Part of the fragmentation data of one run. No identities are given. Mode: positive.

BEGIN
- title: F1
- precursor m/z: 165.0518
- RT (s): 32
moz=123.045 i=100, moz=165.055 i=52, moz=147.047 i=33, moz=119.052 i=19, moz=137.058 i=16,
moz=95.051 i=13, moz=148.048 i=13, moz=147.015 i=12, moz=124.089 i=9, moz=142.969 i=9,
moz=110.096 i=7, moz=146.936 i=7, moz=124.044 i=6, moz=118.943 i=6, moz=139.124 i=5,
moz=149.039 i=5
END

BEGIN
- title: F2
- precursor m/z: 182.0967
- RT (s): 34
moz=136.076 i=100, moz=165.056 i=90, moz=123.045 i=24, moz=119.049 i=18, moz=147.044 i=11,
moz=137.079 i=8, moz=166.059 i=4, moz=91.054 i=3, moz=159.969 i=2, moz=97.968 i=2,
moz=136.053 i=1, moz=113.965 i=1, moz=120.048 i=1, moz=148.047 i=1, moz=95.050 i=1,
moz=121.067 i=1, moz=107.057 i=1
END

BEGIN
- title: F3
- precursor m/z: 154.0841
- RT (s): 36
moz=136.015 i=100, moz=154.082 i=67, moz=110.035 i=66, moz=118.912 i=41, moz=136.044 i=30,
moz=125.059 i=24, moz=134.986 i=21
END

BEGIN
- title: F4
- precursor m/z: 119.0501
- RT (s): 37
moz=119.048 i=100, moz=91.056 i=69, moz=100.072 i=17, moz=74.953 i=13
END

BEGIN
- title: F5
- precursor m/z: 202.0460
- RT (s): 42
moz=126.012 i=100, moz=156.024 i=25, moz=125.007 i=23, moz=202.042 i=10, moz=144.026 i=8,
moz=127.019 i=7, moz=155.087 i=7, moz=140.996 i=5, moz=81.031 i=4, moz=84.046 i=4,
moz=128.002 i=4, moz=175.026 i=4, moz=183.084 i=4, moz=116.027 i=3, moz=177.984 i=3,
moz=90.057 i=3, moz=116.975 i=3, moz=128.061 i=3, moz=184.969 i=2, moz=132.973 i=2,
moz=160.078 i=2, moz=84.073 i=2
END

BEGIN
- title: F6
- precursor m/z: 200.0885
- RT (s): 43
moz=126.011 i=100, moz=125.006 i=38, moz=156.023 i=28, moz=200.091 i=24, moz=176.976 i=15,
moz=140.999 i=13, moz=158.962 i=13, moz=80.009 i=12, moz=144.021 i=10, moz=170.015 i=9,
moz=157.022 i=9, moz=102.059 i=8, moz=116.988 i=8, moz=114.970 i=7, moz=84.044 i=7,
moz=90.052 i=7, moz=117.935 i=6, moz=155.078 i=6, moz=128.956 i=6, moz=98.996 i=5
END

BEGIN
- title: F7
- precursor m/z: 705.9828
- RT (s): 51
moz=644.016 i=100, moz=705.981 i=56, moz=602.032 i=14, moz=602.010 i=11, moz=644.994 i=11,
moz=622.023 i=11, moz=279.980 i=11, moz=685.965 i=11, moz=603.038 i=10, moz=415.401 i=10,
moz=645.020 i=10, moz=374.819 i=9, moz=393.987 i=9, moz=86.100 i=8, moz=440.770 i=8,
moz=513.943 i=8, moz=529.165 i=8, moz=564.753 i=7, moz=314.212 i=7, moz=382.995 i=7,
moz=561.106 i=7, moz=574.180 i=7
END

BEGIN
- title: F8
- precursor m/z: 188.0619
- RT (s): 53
moz=146.965 i=100, moz=188.064 i=72, moz=157.061 i=48, moz=142.126 i=43, moz=180.018 i=39,
moz=169.977 i=37, moz=84.959 i=36, moz=181.953 i=36, moz=133.057 i=31, moz=119.975 i=30,
moz=144.030 i=30, moz=163.940 i=27, moz=145.090 i=26, moz=148.093 i=21, moz=118.968 i=20
END

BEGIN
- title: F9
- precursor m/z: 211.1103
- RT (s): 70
moz=211.108 i=100, moz=166.085 i=23, moz=166.062 i=12, moz=150.088 i=12, moz=193.117 i=11,
moz=204.980 i=11, moz=89.059 i=11, moz=84.960 i=9, moz=159.032 i=9, moz=187.983 i=9,
moz=168.919 i=7, moz=205.005 i=7, moz=118.943 i=7, moz=132.988 i=7, moz=186.982 i=7
END

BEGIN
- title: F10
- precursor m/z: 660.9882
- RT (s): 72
moz=660.981 i=100, moz=535.148 i=64, moz=560.610 i=52, moz=210.055 i=50, moz=348.003 i=50,
moz=358.939 i=39, moz=504.154 i=36, moz=353.342 i=34, moz=469.989 i=34, moz=560.718 i=34,
moz=622.039 i=34, moz=579.978 i=33, moz=626.171 i=33, moz=345.938 i=31, moz=204.095 i=30,
moz=292.103 i=30, moz=328.932 i=30, moz=286.971 i=28, moz=513.121 i=28, moz=534.336 i=27,
moz=253.033 i=25, moz=393.975 i=25
END

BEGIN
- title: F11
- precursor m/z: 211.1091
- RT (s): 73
moz=211.110 i=100, moz=166.081 i=15, moz=167.038 i=10, moz=151.098 i=9, moz=152.010 i=8,
moz=137.966 i=7, moz=178.115 i=7, moz=168.953 i=7, moz=188.016 i=7, moz=195.127 i=6,
moz=84.960 i=6, moz=120.955 i=6
END

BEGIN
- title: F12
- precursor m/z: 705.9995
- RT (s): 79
moz=644.011 i=100, moz=602.030 i=28, moz=645.017 i=25, moz=603.023 i=22, moz=643.960 i=17,
moz=562.014 i=14, moz=666.971 i=13, moz=582.009 i=12, moz=658.185 i=11, moz=592.417 i=11,
moz=173.055 i=10, moz=638.673 i=10, moz=559.952 i=9, moz=416.031 i=9, moz=543.000 i=9,
moz=622.029 i=9, moz=373.958 i=9, moz=497.976 i=9, moz=659.068 i=8, moz=703.199 i=7,
moz=267.944 i=7, moz=446.157 i=7
END

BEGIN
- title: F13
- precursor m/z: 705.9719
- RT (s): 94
moz=644.014 i=100, moz=705.979 i=60, moz=602.030 i=32, moz=685.974 i=18, moz=645.010 i=17,
moz=605.758 i=15, moz=597.962 i=11, moz=551.319 i=11, moz=643.941 i=11, moz=307.931 i=10,
moz=613.419 i=10, moz=644.964 i=10, moz=582.008 i=9, moz=523.128 i=9, moz=556.660 i=9,
moz=286.949 i=8, moz=291.943 i=8, moz=409.733 i=8, moz=623.044 i=8, moz=287.955 i=8,
moz=622.009 i=8, moz=704.210 i=8
END

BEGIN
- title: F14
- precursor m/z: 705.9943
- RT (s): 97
moz=644.010 i=100, moz=622.008 i=13, moz=475.482 i=11, moz=645.022 i=10, moz=145.016 i=10,
moz=472.925 i=8, moz=602.975 i=8, moz=487.111 i=8, moz=602.034 i=8, moz=348.009 i=7,
moz=385.077 i=7, moz=508.935 i=7, moz=607.372 i=7, moz=624.682 i=6, moz=644.640 i=6,
moz=558.854 i=6, moz=603.018 i=6, moz=592.002 i=6, moz=594.551 i=6, moz=476.719 i=6,
moz=541.001 i=6, moz=704.326 i=6
END

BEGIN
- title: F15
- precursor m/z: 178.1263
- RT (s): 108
moz=178.124 i=100, moz=154.932 i=9, moz=148.904 i=8, moz=150.014 i=8, moz=91.051 i=7,
moz=154.996 i=7, moz=133.084 i=6, moz=149.011 i=5
END

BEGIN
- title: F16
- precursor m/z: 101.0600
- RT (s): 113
moz=101.061 i=100, moz=83.049 i=24
END

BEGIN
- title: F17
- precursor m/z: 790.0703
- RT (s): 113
moz=644.013 i=100, moz=169.048 i=33, moz=170.053 i=14, moz=645.021 i=13, moz=530.049 i=5,
moz=627.602 i=5, moz=644.947 i=5, moz=498.089 i=5, moz=501.067 i=5, moz=279.058 i=4,
moz=333.180 i=4, moz=337.978 i=4, moz=633.479 i=4, moz=557.902 i=4, moz=402.982 i=4,
moz=658.863 i=4, moz=787.195 i=4, moz=495.042 i=4, moz=412.960 i=4, moz=642.079 i=4,
moz=396.938 i=3, moz=446.003 i=3
END

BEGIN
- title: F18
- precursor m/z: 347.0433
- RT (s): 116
moz=347.045 i=100, moz=172.988 i=25, moz=218.999 i=22, moz=345.221 i=20, moz=272.027 i=19,
moz=257.047 i=18, moz=285.047 i=18, moz=302.034 i=18, moz=175.007 i=16, moz=305.137 i=16,
moz=156.995 i=15, moz=235.999 i=14, moz=221.039 i=14, moz=267.038 i=14, moz=220.994 i=13,
moz=181.111 i=12, moz=205.014 i=12, moz=95.062 i=11, moz=142.050 i=11, moz=187.974 i=11,
moz=146.037 i=10, moz=158.004 i=10
END

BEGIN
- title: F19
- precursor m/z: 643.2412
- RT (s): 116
moz=643.244 i=100, moz=353.053 i=46, moz=373.460 i=26, moz=319.950 i=25, moz=313.073 i=23,
moz=496.549 i=23, moz=226.846 i=22, moz=140.078 i=22, moz=203.107 i=22, moz=328.972 i=21,
moz=499.132 i=21, moz=640.212 i=19, moz=640.982 i=19, moz=525.722 i=18, moz=169.052 i=17,
moz=253.076 i=17, moz=307.067 i=17, moz=373.037 i=17, moz=248.017 i=16, moz=533.183 i=16,
moz=422.081 i=16, moz=199.074 i=15
END

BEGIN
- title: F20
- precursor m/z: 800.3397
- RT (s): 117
moz=204.089 i=100, moz=800.332 i=74, moz=509.246 i=64, moz=274.093 i=52, moz=495.176 i=35,
moz=126.054 i=30, moz=138.056 i=29, moz=143.068 i=22, moz=496.191 i=21, moz=167.035 i=20,
moz=306.163 i=20, moz=288.148 i=20, moz=197.044 i=19, moz=186.077 i=18, moz=292.100 i=16,
moz=524.096 i=14, moz=175.090 i=13, moz=189.084 i=13, moz=654.234 i=13, moz=144.084 i=12,
moz=118.083 i=11, moz=379.107 i=11
END

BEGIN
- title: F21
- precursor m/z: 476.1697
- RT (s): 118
moz=331.071 i=100, moz=203.023 i=36, moz=221.033 i=31, moz=476.176 i=22, moz=185.013 i=21,
moz=167.003 i=20, moz=332.073 i=11, moz=331.029 i=7, moz=204.021 i=6, moz=349.083 i=6,
moz=458.200 i=5, moz=162.093 i=4, moz=186.016 i=4, moz=386.206 i=4, moz=85.040 i=4,
moz=351.083 i=4, moz=139.060 i=3, moz=245.112 i=3, moz=313.037 i=3, moz=98.061 i=3,
moz=142.031 i=3, moz=171.112 i=3
END

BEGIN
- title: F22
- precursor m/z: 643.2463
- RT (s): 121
moz=643.239 i=100, moz=330.110 i=41, moz=602.029 i=28, moz=622.043 i=13, moz=641.003 i=13,
moz=157.045 i=12, moz=263.034 i=11, moz=389.139 i=9, moz=175.019 i=9, moz=222.079 i=9,
moz=361.072 i=9, moz=364.130 i=9, moz=385.151 i=9, moz=396.130 i=9, moz=563.216 i=9,
moz=218.045 i=8, moz=638.923 i=8, moz=354.003 i=8, moz=227.092 i=8, moz=353.851 i=8,
moz=533.211 i=7, moz=500.997 i=7
END

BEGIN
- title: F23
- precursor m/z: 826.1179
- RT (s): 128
moz=622.028 i=100, moz=205.098 i=22, moz=188.072 i=20, moz=623.027 i=9, moz=540.006 i=9,
moz=475.993 i=4, moz=206.097 i=4, moz=624.027 i=3, moz=274.928 i=3, moz=182.968 i=2,
moz=159.090 i=2, moz=287.946 i=2, moz=222.083 i=2, moz=274.085 i=2, moz=448.140 i=2,
moz=118.063 i=2, moz=412.136 i=2, moz=487.184 i=2, moz=558.029 i=2, moz=811.251 i=2,
moz=486.872 i=2, moz=83.039 i=2
END

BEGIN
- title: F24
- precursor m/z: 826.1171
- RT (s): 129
moz=622.030 i=100, moz=205.097 i=24, moz=188.071 i=17, moz=623.033 i=13, moz=540.003 i=8,
moz=146.061 i=6, moz=477.988 i=5, moz=189.075 i=3, moz=621.945 i=3, moz=393.968 i=2,
moz=206.096 i=2, moz=331.954 i=2, moz=413.981 i=2, moz=245.942 i=2, moz=287.943 i=2,
moz=476.003 i=2, moz=289.943 i=2, moz=186.078 i=2, moz=624.016 i=2, moz=351.966 i=1,
moz=644.007 i=1, moz=205.013 i=1
END

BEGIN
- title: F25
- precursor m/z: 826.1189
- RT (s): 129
moz=622.029 i=100, moz=205.097 i=22, moz=188.070 i=20, moz=623.033 i=15, moz=540.005 i=7,
moz=393.974 i=3, moz=624.038 i=3, moz=206.102 i=3, moz=132.083 i=3, moz=477.985 i=3,
moz=146.064 i=2, moz=289.943 i=2, moz=558.023 i=2, moz=413.976 i=2, moz=331.952 i=2,
moz=147.065 i=2, moz=118.066 i=2, moz=245.945 i=2, moz=247.931 i=2, moz=455.995 i=2,
moz=476.011 i=1, moz=287.955 i=1
END

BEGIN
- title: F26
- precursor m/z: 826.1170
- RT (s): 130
moz=622.028 i=100, moz=205.100 i=30, moz=188.070 i=28, moz=623.034 i=23, moz=540.010 i=10,
moz=206.102 i=7, moz=146.061 i=6, moz=393.971 i=4, moz=558.017 i=3, moz=159.094 i=3,
moz=212.917 i=2, moz=477.991 i=2, moz=624.035 i=2, moz=118.065 i=2, moz=475.994 i=2,
moz=289.946 i=2, moz=331.955 i=2, moz=132.078 i=2, moz=353.960 i=2, moz=396.947 i=2,
moz=290.935 i=1, moz=476.979 i=1
END

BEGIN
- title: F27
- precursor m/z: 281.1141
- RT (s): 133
moz=281.116 i=100, moz=120.082 i=95, moz=166.088 i=71, moz=235.110 i=67, moz=236.110 i=16,
moz=217.023 i=8, moz=263.994 i=6, moz=266.095 i=6, moz=200.072 i=6, moz=260.140 i=6,
moz=121.085 i=6, moz=149.021 i=6, moz=171.034 i=6, moz=261.072 i=6, moz=264.085 i=6,
moz=151.804 i=6, moz=144.074 i=6, moz=160.027 i=5, moz=274.932 i=5, moz=192.146 i=5,
moz=132.105 i=5, moz=237.816 i=5
END

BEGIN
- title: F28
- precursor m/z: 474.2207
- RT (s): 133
moz=189.087 i=100, moz=195.035 i=38, moz=474.215 i=24, moz=370.065 i=23, moz=414.056 i=21,
moz=188.073 i=14, moz=87.070 i=13, moz=92.045 i=12, moz=357.247 i=12, moz=125.008 i=11,
moz=326.075 i=11, moz=206.099 i=11, moz=371.066 i=11, moz=134.069 i=11, moz=242.075 i=10,
moz=235.053 i=10, moz=86.094 i=10, moz=435.210 i=10, moz=231.096 i=9, moz=146.063 i=9,
moz=336.098 i=9, moz=172.055 i=8
END

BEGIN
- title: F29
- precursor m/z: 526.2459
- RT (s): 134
moz=526.242 i=100, moz=297.170 i=10, moz=329.158 i=10, moz=524.215 i=10, moz=444.239 i=9,
moz=517.273 i=8, moz=523.739 i=8, moz=187.069 i=7, moz=309.160 i=7, moz=84.044 i=7,
moz=111.007 i=7, moz=136.039 i=7, moz=235.082 i=7, moz=482.775 i=7, moz=144.068 i=6,
moz=219.131 i=6, moz=232.098 i=6, moz=286.129 i=6, moz=323.086 i=6, moz=86.062 i=6,
moz=178.064 i=6, moz=215.055 i=6
END

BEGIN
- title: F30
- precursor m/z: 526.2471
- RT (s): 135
moz=526.246 i=100, moz=274.091 i=18, moz=286.139 i=18, moz=329.160 i=14, moz=445.249 i=14,
moz=523.668 i=13, moz=432.202 i=12, moz=250.113 i=12, moz=230.140 i=11, moz=170.098 i=11,
moz=292.121 i=11, moz=429.171 i=10, moz=186.049 i=10, moz=111.025 i=10, moz=388.982 i=9,
moz=179.044 i=9, moz=325.185 i=9, moz=383.685 i=9, moz=510.758 i=9, moz=318.147 i=9,
moz=517.227 i=9, moz=335.173 i=8
END

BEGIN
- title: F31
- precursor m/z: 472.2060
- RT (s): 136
moz=248.087 i=100, moz=472.209 i=56, moz=189.087 i=43, moz=231.059 i=33, moz=249.091 i=28,
moz=345.129 i=27, moz=230.079 i=16, moz=259.115 i=14, moz=411.470 i=13, moz=272.106 i=12,
moz=286.119 i=12, moz=454.192 i=12, moz=148.115 i=11, moz=202.079 i=11, moz=384.190 i=11,
moz=242.076 i=10, moz=257.097 i=10, moz=285.081 i=10, moz=452.547 i=10, moz=163.037 i=9,
moz=197.137 i=9, moz=429.105 i=9
END

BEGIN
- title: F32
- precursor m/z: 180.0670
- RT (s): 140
moz=105.035 i=100, moz=106.040 i=15, moz=142.989 i=9, moz=180.069 i=9, moz=159.090 i=9,
moz=102.952 i=7, moz=121.055 i=6, moz=79.056 i=6, moz=125.963 i=5, moz=134.942 i=4,
moz=126.013 i=4, moz=136.078 i=4, moz=164.069 i=4
END

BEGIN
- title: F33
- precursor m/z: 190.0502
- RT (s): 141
moz=190.052 i=100, moz=162.053 i=40, moz=144.046 i=17, moz=172.038 i=11, moz=167.962 i=9,
moz=167.985 i=8, moz=145.048 i=6, moz=149.969 i=6, moz=139.978 i=5, moz=167.061 i=5,
moz=185.007 i=4
END

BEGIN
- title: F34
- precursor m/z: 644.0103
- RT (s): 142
moz=644.013 i=100, moz=602.021 i=12, moz=641.007 i=11, moz=262.047 i=10, moz=641.521 i=10,
moz=640.489 i=9, moz=446.217 i=8, moz=303.104 i=8, moz=564.090 i=8, moz=642.208 i=8,
moz=493.454 i=7, moz=205.062 i=7, moz=217.120 i=7, moz=330.940 i=7, moz=369.164 i=7,
moz=642.303 i=7, moz=440.756 i=7, moz=471.206 i=7, moz=153.030 i=6, moz=555.554 i=6,
moz=560.060 i=6, moz=347.142 i=6
END

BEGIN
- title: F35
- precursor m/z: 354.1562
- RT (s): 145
moz=188.082 i=100, moz=354.159 i=85, moz=189.069 i=18, moz=264.103 i=12, moz=337.132 i=12,
moz=198.032 i=11, moz=173.093 i=10, moz=187.874 i=10, moz=233.103 i=8, moz=149.074 i=8,
moz=206.095 i=8, moz=266.112 i=7, moz=195.099 i=7, moz=190.051 i=7, moz=269.137 i=7,
moz=176.041 i=7, moz=247.079 i=7, moz=277.102 i=7, moz=172.064 i=7, moz=206.035 i=7,
moz=217.192 i=7, moz=328.041 i=7
END

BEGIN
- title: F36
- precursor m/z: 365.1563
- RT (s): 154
moz=363.164 i=100, moz=365.158 i=82, moz=305.152 i=9, moz=285.127 i=7, moz=135.085 i=7,
moz=251.069 i=7, moz=298.015 i=6, moz=249.021 i=6, moz=299.092 i=6, moz=301.035 i=6,
moz=314.123 i=6, moz=120.078 i=5, moz=235.028 i=5, moz=272.946 i=5, moz=287.115 i=5,
moz=268.145 i=5, moz=336.137 i=5, moz=286.068 i=5, moz=343.879 i=5, moz=140.003 i=5,
moz=278.023 i=5, moz=331.098 i=5
END

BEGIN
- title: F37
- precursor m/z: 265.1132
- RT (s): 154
moz=120.081 i=100, moz=152.036 i=84, moz=224.103 i=42, moz=242.071 i=42, moz=140.996 i=34,
moz=145.056 i=34, moz=219.137 i=32, moz=224.064 i=31, moz=246.130 i=31, moz=180.966 i=30,
moz=104.054 i=29, moz=124.036 i=29, moz=166.085 i=29, moz=222.986 i=29, moz=151.090 i=26,
moz=176.926 i=22, moz=220.999 i=22, moz=257.087 i=21
END

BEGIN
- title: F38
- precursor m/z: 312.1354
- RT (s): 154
moz=270.126 i=100, moz=312.138 i=60, moz=209.110 i=32, moz=183.094 i=17, moz=139.067 i=17,
moz=169.077 i=15, moz=271.129 i=14, moz=215.084 i=12, moz=164.077 i=11, moz=223.117 i=11,
moz=163.068 i=10, moz=170.085 i=8, moz=267.100 i=8, moz=191.102 i=8, moz=165.082 i=7,
moz=148.057 i=7, moz=151.068 i=6, moz=225.092 i=5, moz=153.080 i=5, moz=126.061 i=4,
moz=171.093 i=4, moz=252.118 i=4
END

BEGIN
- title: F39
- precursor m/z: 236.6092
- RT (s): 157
moz=154.073 i=100, moz=167.082 i=94, moz=107.061 i=82, moz=149.071 i=47, moz=144.069 i=44,
moz=135.080 i=42, moz=172.064 i=41, moz=131.061 i=31, moz=145.058 i=25, moz=189.067 i=23,
moz=148.088 i=16, moz=145.076 i=15, moz=139.072 i=14, moz=159.080 i=14, moz=150.079 i=11,
moz=170.073 i=10, moz=132.066 i=7, moz=159.058 i=6, moz=108.064 i=6, moz=136.082 i=6,
moz=177.067 i=6, moz=118.052 i=5
END

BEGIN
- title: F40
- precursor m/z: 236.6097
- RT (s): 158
moz=167.082 i=100, moz=154.074 i=80, moz=107.061 i=68, moz=149.071 i=53, moz=144.069 i=26,
moz=172.064 i=24, moz=131.062 i=19, moz=135.081 i=17, moz=145.061 i=17, moz=148.089 i=15,
moz=189.067 i=13, moz=168.085 i=13, moz=150.073 i=10, moz=189.093 i=6, moz=139.070 i=6,
moz=143.061 i=5, moz=192.092 i=5, moz=159.080 i=5, moz=173.071 i=5, moz=176.057 i=4,
moz=170.072 i=3, moz=120.068 i=3
END

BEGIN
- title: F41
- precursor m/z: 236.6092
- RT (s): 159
moz=167.082 i=100, moz=154.073 i=92, moz=107.061 i=81, moz=149.071 i=66, moz=144.068 i=36,
moz=172.064 i=32, moz=135.079 i=31, moz=189.067 i=23, moz=131.060 i=22, moz=168.086 i=21,
moz=145.061 i=21, moz=148.088 i=16, moz=150.073 i=9, moz=173.070 i=8, moz=159.079 i=7,
moz=143.058 i=7, moz=120.070 i=7, moz=139.071 i=6, moz=118.054 i=6, moz=176.059 i=6,
moz=108.062 i=5, moz=170.072 i=5
END

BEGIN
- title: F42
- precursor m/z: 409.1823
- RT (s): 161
moz=407.190 i=100, moz=409.183 i=70, moz=349.187 i=12, moz=323.196 i=7, moz=372.217 i=4,
moz=371.218 i=4, moz=86.094 i=4, moz=183.041 i=4, moz=337.213 i=4, moz=303.068 i=3,
moz=405.416 i=3, moz=232.074 i=3, moz=259.040 i=3, moz=389.232 i=3, moz=132.102 i=3,
moz=163.094 i=3, moz=307.696 i=3, moz=213.130 i=3, moz=286.172 i=3, moz=160.034 i=3,
moz=350.190 i=3, moz=303.107 i=3
END

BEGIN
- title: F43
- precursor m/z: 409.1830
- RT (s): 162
moz=407.189 i=100, moz=349.184 i=11, moz=409.188 i=11, moz=350.189 i=3, moz=351.187 i=1
END

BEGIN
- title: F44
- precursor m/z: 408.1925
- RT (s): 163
moz=408.193 i=100, moz=349.184 i=43, moz=350.182 i=4, moz=349.149 i=4, moz=371.224 i=2,
moz=323.194 i=2
END

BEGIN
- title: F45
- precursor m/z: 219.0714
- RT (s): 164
moz=219.069 i=100, moz=168.054 i=41, moz=155.047 i=25, moz=181.064 i=24, moz=190.071 i=23,
moz=126.044 i=15, moz=139.054 i=15, moz=146.041 i=15, moz=170.078 i=10, moz=201.967 i=10,
moz=145.019 i=9, moz=196.077 i=9, moz=161.068 i=8, moz=207.053 i=7, moz=141.004 i=7,
moz=159.052 i=7, moz=87.045 i=6, moz=150.987 i=6, moz=201.138 i=6, moz=147.048 i=5,
moz=160.030 i=5
END

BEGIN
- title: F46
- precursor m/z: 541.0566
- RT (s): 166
moz=271.033 i=100, moz=156.012 i=50, moz=272.035 i=14, moz=273.034 i=8, moz=157.013 i=3,
moz=479.250 i=3, moz=271.080 i=2, moz=480.255 i=2, moz=294.012 i=2, moz=539.262 i=2,
moz=266.153 i=2, moz=169.057 i=2, moz=462.026 i=2, moz=275.027 i=2, moz=334.128 i=2,
moz=274.032 i=2, moz=235.986 i=2, moz=268.105 i=1, moz=497.675 i=1, moz=86.061 i=1,
moz=405.017 i=1, moz=78.031 i=1
END

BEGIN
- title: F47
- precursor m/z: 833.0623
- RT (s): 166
moz=293.014 i=100, moz=563.043 i=19, moz=294.015 i=13, moz=295.012 i=11, moz=564.040 i=11,
moz=565.030 i=4, moz=311.024 i=3, moz=293.124 i=2, moz=199.957 i=2, moz=610.783 i=2,
moz=295.164 i=2, moz=314.959 i=2, moz=701.298 i=2, moz=234.237 i=2, moz=480.981 i=1,
moz=313.017 i=1, moz=229.127 i=1, moz=615.239 i=1, moz=497.169 i=1, moz=623.035 i=1,
moz=830.019 i=1, moz=165.065 i=1
END

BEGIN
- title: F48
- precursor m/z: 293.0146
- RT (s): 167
moz=293.015 i=100, moz=248.030 i=10, moz=188.139 i=8, moz=101.061 i=7, moz=269.078 i=7,
moz=114.005 i=6, moz=199.951 i=6, moz=231.022 i=6, moz=149.096 i=5, moz=206.054 i=5,
moz=244.227 i=5, moz=223.027 i=5, moz=252.119 i=5, moz=290.905 i=5, moz=211.019 i=4,
moz=207.055 i=4, moz=261.119 i=4
END

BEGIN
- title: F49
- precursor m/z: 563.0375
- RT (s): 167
moz=293.011 i=100, moz=294.014 i=25, moz=342.150 i=17, moz=105.046 i=14, moz=136.046 i=11,
moz=156.013 i=10, moz=308.988 i=10, moz=442.083 i=10, moz=273.046 i=9, moz=560.382 i=9,
moz=503.697 i=9, moz=543.283 i=9, moz=382.117 i=8, moz=476.262 i=8, moz=200.043 i=8,
moz=271.028 i=8, moz=519.856 i=8, moz=219.136 i=8, moz=225.009 i=8, moz=301.089 i=8,
moz=376.907 i=8, moz=417.177 i=7
END

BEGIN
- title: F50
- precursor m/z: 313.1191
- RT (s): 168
moz=313.121 i=100, moz=187.064 i=10, moz=84.085 i=9, moz=190.090 i=9, moz=148.082 i=8,
moz=252.132 i=8, moz=179.099 i=7, moz=193.183 i=7, moz=222.111 i=7, moz=247.041 i=7,
moz=124.991 i=7, moz=109.100 i=7, moz=230.891 i=7, moz=284.105 i=7, moz=296.969 i=7,
moz=239.079 i=6, moz=233.075 i=6, moz=311.188 i=6, moz=270.099 i=5, moz=190.965 i=5,
moz=215.145 i=5, moz=266.004 i=5
END

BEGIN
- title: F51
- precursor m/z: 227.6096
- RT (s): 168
moz=161.066 i=100, moz=205.092 i=63, moz=183.079 i=55, moz=207.056 i=53, moz=189.045 i=40,
moz=163.031 i=32, moz=212.008 i=31, moz=145.017 i=29, moz=145.931 i=26, moz=100.030 i=23,
moz=146.020 i=23, moz=117.038 i=19, moz=184.079 i=19, moz=196.088 i=18, moz=163.062 i=18,
moz=199.931 i=18, moz=89.060 i=16, moz=169.051 i=16, moz=174.078 i=16, moz=151.027 i=16,
moz=131.973 i=15, moz=209.127 i=15
END

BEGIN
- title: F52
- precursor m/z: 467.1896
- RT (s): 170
moz=465.194 i=100, moz=407.190 i=20, moz=467.195 i=13, moz=349.182 i=4, moz=408.195 i=4,
moz=320.161 i=1, moz=409.189 i=1
END

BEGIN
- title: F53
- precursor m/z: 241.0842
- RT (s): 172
moz=241.084 i=100, moz=159.050 i=21, moz=146.041 i=21, moz=190.068 i=20, moz=212.079 i=18,
moz=139.055 i=17, moz=161.068 i=13, moz=155.045 i=11, moz=137.032 i=10, moz=135.047 i=10,
moz=195.140 i=9, moz=165.064 i=8, moz=203.075 i=8, moz=221.076 i=8, moz=232.933 i=8,
moz=90.061 i=7, moz=148.055 i=6, moz=183.078 i=6, moz=189.027 i=6, moz=218.940 i=6,
moz=177.043 i=5, moz=207.056 i=5
END

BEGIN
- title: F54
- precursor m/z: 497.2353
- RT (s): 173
moz=497.237 i=100, moz=195.108 i=5, moz=396.670 i=5, moz=331.199 i=5, moz=416.039 i=5,
moz=270.113 i=4, moz=427.083 i=4, moz=435.032 i=4, moz=495.246 i=4, moz=301.148 i=4,
moz=329.117 i=4, moz=432.999 i=4, moz=219.098 i=4, moz=276.064 i=4, moz=380.047 i=4,
moz=211.948 i=4, moz=351.153 i=4, moz=372.876 i=4, moz=311.964 i=3, moz=408.093 i=3,
moz=365.159 i=3, moz=173.078 i=3
END

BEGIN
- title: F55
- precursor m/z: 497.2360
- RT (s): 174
moz=497.235 i=100, moz=495.251 i=8, moz=427.058 i=4, moz=87.044 i=4, moz=138.056 i=4,
moz=249.123 i=4, moz=426.789 i=4, moz=251.940 i=4, moz=193.083 i=3, moz=261.120 i=3,
moz=414.156 i=3, moz=188.030 i=3, moz=254.115 i=3, moz=250.073 i=3, moz=187.111 i=3,
moz=216.036 i=3, moz=416.041 i=3, moz=278.112 i=3, moz=381.024 i=3, moz=148.085 i=3,
moz=280.168 i=3, moz=357.091 i=3
END

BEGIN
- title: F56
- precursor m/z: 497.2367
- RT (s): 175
moz=495.242 i=100, moz=497.237 i=20, moz=437.238 i=11, moz=438.237 i=5, moz=175.102 i=1
END

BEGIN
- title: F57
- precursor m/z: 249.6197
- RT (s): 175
moz=207.055 i=100, moz=227.107 i=65, moz=183.075 i=45, moz=196.090 i=41, moz=205.027 i=37,
moz=169.101 i=35, moz=152.062 i=34, moz=173.043 i=32, moz=220.072 i=31, moz=218.097 i=29,
moz=145.015 i=28, moz=179.007 i=26, moz=197.997 i=26, moz=205.096 i=26, moz=159.092 i=25,
moz=119.027 i=24, moz=225.062 i=23, moz=233.072 i=22, moz=192.951 i=21, moz=185.027 i=19,
moz=187.028 i=18, moz=211.048 i=18
END

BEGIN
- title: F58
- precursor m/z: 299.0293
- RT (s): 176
moz=299.026 i=100, moz=184.007 i=74, moz=148.049 i=44, moz=186.035 i=13, moz=115.001 i=12,
moz=161.012 i=12, moz=257.046 i=10, moz=120.039 i=10, moz=108.046 i=9, moz=194.045 i=9,
moz=177.973 i=9, moz=281.157 i=9, moz=123.119 i=8, moz=153.959 i=8, moz=206.068 i=8,
moz=136.038 i=8, moz=93.068 i=8, moz=118.921 i=8, moz=177.172 i=8, moz=242.928 i=8,
moz=251.065 i=8, moz=116.028 i=7
END

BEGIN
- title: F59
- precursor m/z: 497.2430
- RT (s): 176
moz=495.242 i=100, moz=437.237 i=11, moz=497.241 i=7, moz=438.241 i=2
END

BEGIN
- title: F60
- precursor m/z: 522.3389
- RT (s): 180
moz=503.307 i=100, moz=520.333 i=89, moz=133.086 i=50, moz=89.061 i=49, moz=504.311 i=30,
moz=177.113 i=26, moz=505.312 i=9, moz=221.139 i=8, moz=459.282 i=5, moz=87.044 i=4,
moz=309.188 i=4, moz=131.071 i=4, moz=265.164 i=3, moz=522.337 i=3, moz=134.089 i=3,
moz=178.117 i=3, moz=90.065 i=3, moz=353.219 i=2, moz=415.256 i=2, moz=175.097 i=2,
moz=283.173 i=2, moz=397.239 i=2
END

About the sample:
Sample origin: Homo sapiens
Instrument: maXis impact HD
Preparation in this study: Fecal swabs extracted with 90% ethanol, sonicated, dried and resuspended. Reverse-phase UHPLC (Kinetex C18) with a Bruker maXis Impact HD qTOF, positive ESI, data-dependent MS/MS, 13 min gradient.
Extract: 90% ethanol-water
Method: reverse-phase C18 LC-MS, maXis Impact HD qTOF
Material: stool (fecal swab)
Study: American Gut Phase 1 - Metabolomics
